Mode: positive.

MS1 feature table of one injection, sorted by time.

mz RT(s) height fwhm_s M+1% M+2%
502.452 943 1.6e1 3 - -
655.595 943 1.6e1 4 - -
565.548 943 5.7e1 8 - -
482.464 943 4.9e1 9 - -
527.531 943 3.2e1 4 - -
670.622 943 3.0e1 6 - -
500.518 943 2.6e1 8 - -
471.473 943 1.2e1 3 - -
660.647 944 6.2e1 4 - -
553.546 944 5.6e1 14 - -
628.584 944 4.7e1 7 - -
639.658 944 3.1e1 11 - -
241.886 944 3.1e1 5 - -
512.524 944 5.8e1 5 - -
642.606 944 3.7e1 8 - -
158.962 944 3.3e1 3 - -
728.692 944 1.2e1 3 - -
569.583 945 4.4e1 5 - -
507.267 945 2.8e1 4 - -
490.426 945 1.8e1 4 - -
585.613 945 1.5e1 6 - -
129.990 945 1.0e1 7 - -
619.416 945 9.8e0 2 - -
549.527 945 4.6e1 5 - -
509.502 945 2.9e1 4 - -
563.528 946 5.2e1 4 - -
678.682 946 4.7e1 4 - -
718.698 946 2.4e1 8 - -
665.658 946 2.3e1 3 - -
507.460 946 1.7e1 3 - -
528.435 946 1.6e1 3 - -
579.564 946 5.9e1 25 - -
575.531 946 4.9e1 13 - -
600.539 946 4.2e1 3 - -
561.522 946 3.6e1 3 - -
615.562 946 3.0e1 8 - -
542.567 946 3.0e1 5 - -
105.956 946 1.5e1 5 - -
586.532 947 4.4e1 5 - -
523.505 947 3.9e1 6 - -
528.538 947 3.7e1 6 - -
504.462 947 3.0e1 9 - -
710.637 947 1.9e1 5 - -
714.675 947 1.9e1 4 - -
691.677 947 1.6e1 2 - -
676.669 947 4.2e1 8 - -
698.668 947 2.4e1 3 - -
659.630 948 2.6e1 6 - -
547.497 948 2.5e1 8 - -
117.957 948 1.5e1 4 - -
686.652 948 3.7e1 11 - -
611.623 948 3.3e1 4 - -
492.461 948 3.1e1 5 - -
654.600 948 2.9e1 5 - -
397.204 948 1.9e1 5 - -
458.469 948 1.6e1 8 - -
136.023 948 1.5e1 10 - -
569.576 949 4.8e1 2 - -
605.576 949 4.4e1 6 - -
514.517 949 2.5e1 4 - -
393.219 949 1.9e1 4 - -
183.964 949 1.8e1 4 - -
304.897 949 1.7e1 5 - -
551.543 949 4.7e1 5 - -
480.435 949 3.9e1 4 - -
422.308 949 1.4e1 4 - -
577.542 950 5.6e1 5 - -
619.594 950 4.9e1 8 - -
556.573 950 4.4e1 8 - -
649.646 950 3.6e1 12 - -
659.621 950 2.6e1 3 - -
241.888 950 2.5e1 4 - -
101.510 950 1.7e1 6 - -
469.452 950 9.9e0 4 - -
593.578 950 5.9e1 5 - -
660.639 950 5.6e1 14 53 -
623.624 950 4.2e1 8 - -
603.569 950 4.1e1 10 - -
542.563 950 3.7e1 8 - -
413.279 950 3.4e1 11 - -
427.318 950 3.1e1 10 - -
468.441 950 3.0e1 5 - -
504.452 950 2.6e1 8 - -
533.486 950 2.5e1 5 - -
103.957 950 2.5e1 14 - -
101.008 950 2.2e1 5 - -
454.441 950 1.9e1 7 - -
591.579 951 4.8e1 3 - -
563.539 951 4.2e1 5 - -
671.622 951 2.3e1 9 - -
705.702 951 2.2e1 4 - -
110.518 951 1.3e1 4 - -
539.534 951 5.5e1 31 - -
537.524 951 5.0e1 14 - -
664.666 951 4.2e1 4 - -
453.787 951 3.4e1 5 - -
587.532 951 3.0e1 9 - -
570.491 951 2.5e1 5 - -
555.565 952 4.9e1 3 - -
492.451 952 3.0e1 6 - -
495.464 952 2.2e1 8 - -
551.536 952 6.0e1 3 - -
542.553 952 5.1e1 6 - -
674.656 952 4.3e1 6 - -
688.669 952 3.6e1 7 - -
471.350 952 1.9e1 4 - -
505.445 952 1.8e1 5 - -
545.485 952 1.6e1 3 - -
575.398 952 1.1e1 4 - -
498.498 953 5.3e1 11 - -
532.481 953 4.7e1 13 - -
637.633 953 3.9e1 7 - -
615.574 953 3.5e1 4 - -
442.325 953 1.1e1 3 - -
644.612 953 5.9e1 8 60 -
485.345 953 4.3e1 6 - -
145.956 953 3.7e1 7 - -
407.336 953 3.1e1 6 - -
527.538 953 2.8e1 9 - -
601.544 953 2.8e1 4 - -
464.420 953 2.1e1 6 - -
438.413 953 1.6e1 6 - -
456.449 953 1.6e1 7 - -
449.357 953 1.3e1 5 - -
369.295 953 1.3e1 2 - -
287.888 953 1.1e1 7 - -
565.558 954 6.0e1 13 - -
146.983 954 4.2e1 8 - -
549.518 954 3.4e1 5 - -
647.618 954 3.0e1 8 - -
653.683 954 1.8e1 4 - -
304.899 954 1.6e1 5 - -
663.468 954 1.5e1 4 - -
619.607 954 4.7e1 6 - -
523.496 954 3.3e1 6 - -
629.577 954 2.5e1 3 - -
115.966 954 2.4e1 9 - -
571.589 954 1.6e1 4 - -
572.520 955 4.2e1 6 - -
518.471 955 3.6e1 3 - -
584.593 955 3.4e1 4 - -
513.514 955 3.0e1 4 - -
693.703 955 2.0e1 6 - -
341.264 955 1.4e1 7 - -
614.556 955 4.7e1 7 - -
583.593 955 3.6e1 8 - -
698.670 955 2.9e1 4 - -
241.881 955 2.2e1 3 - -
114.016 955 1.5e1 10 - -
284.913 955 1.5e1 3 - -
142.991 956 3.0e1 5 - -
689.655 956 2.5e1 4 - -
546.504 956 5.7e1 9 - -
674.665 956 4.8e1 8 - -
494.462 956 4.5e1 7 - -
642.593 956 4.4e1 12 - -
506.471 956 3.6e1 12 - -
692.686 956 3.3e1 5 - -
673.649 956 2.2e1 6 - -
472.483 956 2.0e1 4 - -
485.494 956 1.7e1 5 - -
575.416 956 1.3e1 4 - -
426.397 956 1.0e1 3 - -
609.613 957 4.6e1 8 - -
666.685 957 4.0e1 5 - -
722.680 957 1.9e1 5 - -
696.637 957 1.9e1 2 - -
442.308 957 1.8e1 3 - -
226.950 957 5.6e1 9 - -
563.533 957 5.3e1 14 - -
676.663 957 5.1e1 4 - -
664.675 957 4.5e1 6 - -
656.609 957 4.1e1 5 - -
482.480 957 3.7e1 3 - -
521.490 957 3.2e1 5 - -
714.678 957 2.8e1 4 - -
665.670 957 2.7e1 6 - -
129.992 957 1.7e1 3 - -
481.455 957 1.7e1 5 - -
638.656 958 5.9e1 10 - -
633.613 958 4.9e1 12 - -
561.519 958 3.4e1 4 - -
659.630 958 3.3e1 15 - -
679.690 958 2.6e1 4 - -
100.009 958 2.3e1 6 - -
742.721 958 2.1e1 5 - -
245.880 958 1.1e1 4 - -
628.588 958 4.9e1 7 - -
158.964 958 4.5e1 5 - -
649.636 958 4.2e1 3 - -
676.672 958 4.2e1 5 - -
558.499 958 4.0e1 10 - -
484.486 958 3.8e1 13 - -
571.600 958 1.4e1 6 - -
644.605 959 5.2e1 7 - -
674.653 959 5.1e1 11 - -
525.513 959 4.2e1 4 - -
570.590 959 3.6e1 6 - -
597.613 959 3.4e1 5 - -
145.953 959 3.2e1 5 - -
499.489 959 2.6e1 5 - -
687.663 959 2.1e1 6 - -
163.987 959 1.8e1 7 - -
110.518 959 1.4e1 5 - -
183.967 959 1.2e1 4 - -
662.646 959 6.1e1 4 - -
600.553 959 5.8e1 16 - -
430.908 959 1.9e1 3 - -
492.456 960 3.0e1 4 - -
487.358 960 2.2e1 4 - -
529.549 960 1.3e1 3 - -
101.010 960 1.3e1 9 - -
397.296 960 4.9e1 3 - -
503.429 960 1.7e1 3 - -
140.997 961 5.7e1 3 - -
542.566 961 3.8e1 5 - -
413.279 961 3.7e1 8 - -
690.689 961 3.5e1 5 - -
103.957 961 3.3e1 12 - -
470.470 961 2.6e1 18 - -
515.357 961 1.4e1 6 - -
700.665 961 3.5e1 12 - -
684.648 961 3.0e1 11 - -
715.693 961 1.8e1 4 - -
452.418 961 1.5e1 4 - -
638.641 962 5.2e1 4 - -
586.540 962 4.8e1 4 - -
631.598 962 4.1e1 6 - -
311.310 962 3.8e1 4 - -
612.626 962 3.1e1 6 - -
407.327 962 2.9e1 4 - -
265.965 962 2.9e1 7 - -
494.810 962 2.5e1 5 - -
486.503 962 2.4e1 4 - -
450.396 962 2.1e1 3 - -
304.893 962 2.0e1 5 - -
688.670 962 4.3e1 9 - -
678.683 962 4.2e1 8 - -
615.575 962 2.9e1 5 - -
547.512 962 2.6e1 6 - -
478.428 962 2.4e1 4 - -
682.618 962 2.4e1 3 - -
628.571 963 5.4e1 9 - -
338.344 963 5.3e1 7 - -
482.471 963 4.1e1 7 - -
670.617 963 2.9e1 4 - -
507.466 963 2.3e1 11 - -
362.920 963 1.6e1 4 - -
624.635 964 6.1e1 8 - -
223.987 964 5.5e1 10 - -
551.539 964 4.8e1 13 - -
619.587 964 4.7e1 4 - -
589.547 964 4.2e1 4 - -
647.639 964 3.9e1 5 - -
158.966 964 3.8e1 4 - -
544.493 964 3.1e1 8 - -
527.532 964 2.5e1 5 - -
559.494 964 1.9e1 4 - -
421.332 964 1.6e1 3 - -
651.660 964 3.4e1 6 - -
145.958 964 3.0e1 9 - -
497.491 964 2.4e1 7 - -
504.446 964 2.4e1 5 - -
495.473 964 1.7e1 4 - -
609.604 965 5.5e1 7 - -
555.567 965 4.6e1 6 - -
702.683 965 3.6e1 9 - -
732.710 965 1.7e1 5 - -
563.538 965 4.8e1 11 - -
480.449 965 3.1e1 3 - -
716.697 965 2.7e1 3 - -
587.539 965 2.4e1 6 - -
453.782 965 2.0e1 8 - -
163.993 965 1.9e1 9 - -
183.969 965 1.7e1 3 - -
140.994 966 4.8e1 18 - -
686.647 966 3.9e1 5 - -
663.678 966 2.7e1 8 - -
654.579 966 2.4e1 4 - -
605.577 966 5.8e1 8 - -
591.566 966 5.3e1 8 - -
569.580 966 4.8e1 17 - -
603.563 966 4.3e1 9 - -
511.494 966 2.8e1 4 - -
575.538 966 2.8e1 4 - -
587.528 966 2.5e1 4 - -
570.494 966 2.1e1 5 - -
595.593 967 5.6e1 8 - -
666.683 967 5.6e1 6 - -
621.616 967 4.8e1 8 - -
704.696 967 3.1e1 6 - -
101.505 967 1.3e1 19 - -
486.485 967 1.1e1 4 - -
523.492 967 3.1e1 6 - -
615.563 967 3.0e1 6 - -
561.517 967 2.8e1 5 - -
671.645 967 2.1e1 5 - -
170.097 967 1.5e1 6 - -
658.632 968 5.8e1 19 - -
628.581 968 4.9e1 9 - -
532.476 968 4.9e1 4 - -
692.703 968 3.6e1 7 - -
601.559 968 3.3e1 7 - -
542.565 968 3.1e1 5 - -
399.300 968 2.7e1 4 - -
115.967 968 1.3e1 4 - -
662.657 968 5.8e1 11 - -
644.605 968 5.6e1 7 - -
565.557 968 5.5e1 9 - -
635.631 968 4.8e1 29 - -
649.646 968 4.1e1 8 - -
541.548 968 3.3e1 8 - -
679.690 968 2.3e1 5 - -
149.930 968 1.3e1 12 - -
664.664 969 5.6e1 10 - -
549.518 969 3.7e1 8 - -
492.456 969 2.5e1 7 - -
714.684 969 2.4e1 9 - -
110.520 969 1.0e1 4 - -
482.461 969 4.1e1 6 - -
523.509 969 3.4e1 6 - -
626.641 969 2.8e1 6 - -
453.790 969 2.6e1 12 - -
441.323 969 2.4e1 6 - -
499.511 969 1.9e1 6 - -
572.523 970 4.7e1 5 - -
677.663 970 2.7e1 6 - -
668.635 970 2.5e1 5 - -
105.953 970 1.4e1 5 - -
670.641 970 3.3e1 7 - -
589.547 970 3.2e1 3 - -
673.635 970 2.6e1 9 - -
587.544 970 2.2e1 3 - -
703.687 970 1.8e1 5 - -
508.482 971 5.5e1 2 - -
565.546 971 5.4e1 13 - -
146.979 971 5.3e1 16 - -
542.554 971 3.4e1 5 - -
661.641 971 3.0e1 7 - -
243.886 971 2.2e1 4 - -
534.500 971 6.1e1 16 - -
336.323 971 6.1e1 3 - -
658.620 971 4.9e1 9 - -
633.618 971 3.5e1 5 - -
467.425 971 1.4e1 6 - -
456.448 971 1.4e1 8 - -
663.453 971 1.2e1 4 - -
611.627 972 3.6e1 8 - -
690.690 972 3.6e1 6 - -
484.476 972 3.2e1 6 - -
559.489 972 1.8e1 3 - -
573.526 972 1.6e1 3 - -
605.577 972 5.0e1 2 - -
469.919 972 2.0e1 3 - -
147.930 972 1.8e1 5 - -
513.521 973 2.2e1 6 - -
304.891 973 1.9e1 5 - -
142.990 973 1.8e1 9 - -
462.398 973 1.5e1 4 - -
306.904 973 1.2e1 5 - -
537.521 973 4.0e1 7 - -
129.986 973 2.6e1 9 - -
688.684 974 3.5e1 6 - -
639.655 974 2.9e1 5 - -
401.940 974 1.3e1 6 - -
170.100 974 1.3e1 5 - -
520.484 974 5.6e1 9 - -
614.555 974 5.2e1 7 - -
551.534 974 4.6e1 7 - -
678.679 974 3.8e1 5 66 -
647.628 974 3.7e1 9 - -
701.672 974 2.7e1 12 - -
504.459 974 2.3e1 11 - -
449.360 974 1.0e1 6 - -
265.958 975 3.7e1 2 - -
523.502 975 3.0e1 4 - -
566.880 975 2.4e1 4 - -
601.541 975 2.2e1 3 - -
526.535 975 6.2e1 5 - -
560.522 975 5.5e1 8 - -
143.959 975 5.1e1 16 - -
623.634 975 4.5e1 18 - -
532.479 975 3.9e1 7 - -
692.693 975 2.8e1 5 - -
399.306 975 2.5e1 4 - -
284.293 975 1.4e1 4 - -
320.862 975 1.2e1 5 - -
546.502 976 6.1e1 27 37 -
496.485 976 5.7e1 5 - -
631.585 976 4.1e1 4 - -
430.912 976 3.7e1 4 - -
490.435 976 2.1e1 3 - -
493.456 976 2.0e1 3 - -
495.460 976 1.9e1 3 - -
688.674 976 4.6e1 7 - -
223.991 976 2.7e1 2 - -
634.876 976 2.0e1 10 - -
559.508 976 1.7e1 5 - -
486.496 976 1.6e1 8 - -
635.634 977 4.6e1 9 - -
